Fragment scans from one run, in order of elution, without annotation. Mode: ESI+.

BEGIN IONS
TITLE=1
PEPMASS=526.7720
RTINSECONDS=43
84.081 8
110.071 36
129.102 12
178.133 17
203.102 100
204.105 8
223.154 24
251.152 14
361.200 7
376.190 6
411.728 12
424.716 15
425.218 8
425.725 12
426.225 8
460.253 6
474.252 14
526.771 74
END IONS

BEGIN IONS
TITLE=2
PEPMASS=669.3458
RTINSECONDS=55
116.071 8
169.133 28
197.128 18
227.102 19
326.171 10
441.234 100
442.237 20
END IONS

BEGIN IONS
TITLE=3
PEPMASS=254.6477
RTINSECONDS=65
86.096 100
93.045 7
98.059 5
110.070 86
111.073 7
112.087 6
156.069 6
157.132 50
158.136 12
162.104 11
166.060 15
183.150 6
207.124 16
209.108 10
227.114 47
228.118 11
235.118 42
236.123 11
END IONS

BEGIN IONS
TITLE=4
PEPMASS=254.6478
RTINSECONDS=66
83.059 6
86.096 100
87.100 11
110.070 66
138.064 8
156.080 9
157.132 66
158.136 9
162.102 8
166.059 23
181.107 5
185.131 6
207.124 22
227.113 58
228.117 4
235.119 30
236.121 10
237.103 7
END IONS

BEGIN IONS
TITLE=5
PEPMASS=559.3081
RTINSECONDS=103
86.096 33
157.132 16
173.129 24
185.129 16
197.127 20
215.102 13
215.139 25
249.070 12
296.197 30
304.148 100
305.153 14
314.206 9
348.138 32
375.187 22
429.235 15
449.190 13
557.294 16
559.307 11
END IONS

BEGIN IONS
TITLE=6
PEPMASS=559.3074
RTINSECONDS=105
86.096 54
127.086 26
157.132 21
173.127 57
185.126 18
187.145 25
197.128 26
215.100 29
215.139 27
244.129 15
249.073 26
296.197 49
304.151 100
348.140 56
375.186 19
429.237 24
449.182 18
557.295 30
END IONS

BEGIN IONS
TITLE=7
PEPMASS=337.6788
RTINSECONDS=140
84.044 8
86.095 4
101.070 4
120.081 4
129.101 8
130.049 22
136.073 14
143.117 77
144.121 6
147.076 26
171.113 17
226.153 6
227.103 10
233.127 15
244.129 100
245.132 11
261.123 14
END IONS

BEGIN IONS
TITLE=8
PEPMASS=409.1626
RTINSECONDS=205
136.934 12
152.933 6
156.993 10
165.030 13
239.100 8
252.775 7
254.001 10
258.247 10
281.168 10
295.974 10
297.214 9
311.267 7
312.164 11
333.023 11
368.654 10
385.158 15
395.270 10
409.166 100
END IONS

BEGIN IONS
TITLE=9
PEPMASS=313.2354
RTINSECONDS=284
119.091 11
121.033 4
130.979 4
140.974 7
181.918 8
192.892 7
280.078 6
313.237 100
END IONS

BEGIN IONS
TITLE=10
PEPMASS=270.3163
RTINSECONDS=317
85.099 11
117.069 8
175.150 6
178.885 6
208.048 14
225.114 7
235.076 5
270.317 100
END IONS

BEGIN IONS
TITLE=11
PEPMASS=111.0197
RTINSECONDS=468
79.000 27
79.995 23
83.992 16
88.005 100
89.003 33
93.001 17
97.996 21
105.990 22
107.013 23
END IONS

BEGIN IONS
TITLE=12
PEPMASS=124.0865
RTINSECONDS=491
107.061 2
124.086 100
END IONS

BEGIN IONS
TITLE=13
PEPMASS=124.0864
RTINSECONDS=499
83.060 6
84.059 4
106.069 2
107.061 2
124.085 100
END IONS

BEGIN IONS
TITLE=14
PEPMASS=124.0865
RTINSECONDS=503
83.057 3
124.087 100
END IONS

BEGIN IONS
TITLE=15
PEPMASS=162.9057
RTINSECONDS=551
119.047 67
122.082 100
123.083 70
END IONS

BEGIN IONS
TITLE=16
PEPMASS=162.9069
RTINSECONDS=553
122.072 79
123.088 77
148.088 100
162.908 85
END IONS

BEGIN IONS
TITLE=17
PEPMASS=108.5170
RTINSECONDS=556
88.006 100
END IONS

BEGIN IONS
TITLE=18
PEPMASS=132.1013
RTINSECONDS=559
86.096 100
87.099 47
99.511 42
132.103 57
END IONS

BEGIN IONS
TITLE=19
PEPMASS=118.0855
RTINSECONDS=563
93.954 87
96.081 100
118.088 97
END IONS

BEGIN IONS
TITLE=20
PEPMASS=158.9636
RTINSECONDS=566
143.058 100
END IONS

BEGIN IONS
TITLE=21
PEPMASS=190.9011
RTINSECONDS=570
166.086 21
167.086 37
175.120 25
177.001 23
180.116 26
183.094 24
184.989 51
190.899 100
END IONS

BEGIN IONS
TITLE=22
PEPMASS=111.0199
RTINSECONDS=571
78.997 28
83.997 19
88.005 100
97.007 19
END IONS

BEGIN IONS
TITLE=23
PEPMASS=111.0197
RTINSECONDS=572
79.000 85
88.005 100
91.004 82
106.015 87
109.018 72
END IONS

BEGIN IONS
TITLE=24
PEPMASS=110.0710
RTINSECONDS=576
78.999 20
88.005 18
110.073 100
END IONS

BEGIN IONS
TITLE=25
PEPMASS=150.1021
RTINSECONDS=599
80.951 15
82.061 9
92.048 9
96.072 7
105.071 9
106.061 9
110.058 4
110.078 9
110.102 11
111.065 10
117.053 12
121.109 8
132.066 6
133.080 11
134.070 17
136.100 13
150.100 100
END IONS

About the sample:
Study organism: Homo sapiens
Acquired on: maXis
Preparation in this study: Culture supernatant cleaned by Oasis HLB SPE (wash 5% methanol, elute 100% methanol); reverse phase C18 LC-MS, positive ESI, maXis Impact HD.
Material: culture supernatant
Medium: brain heart infusion broth
Strain: Escherichia coli MS 124-1
Setting: aerobic
Extract: SPE, 100% methanol elution
Method: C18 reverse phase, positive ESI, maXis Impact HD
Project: HMP cultures full set
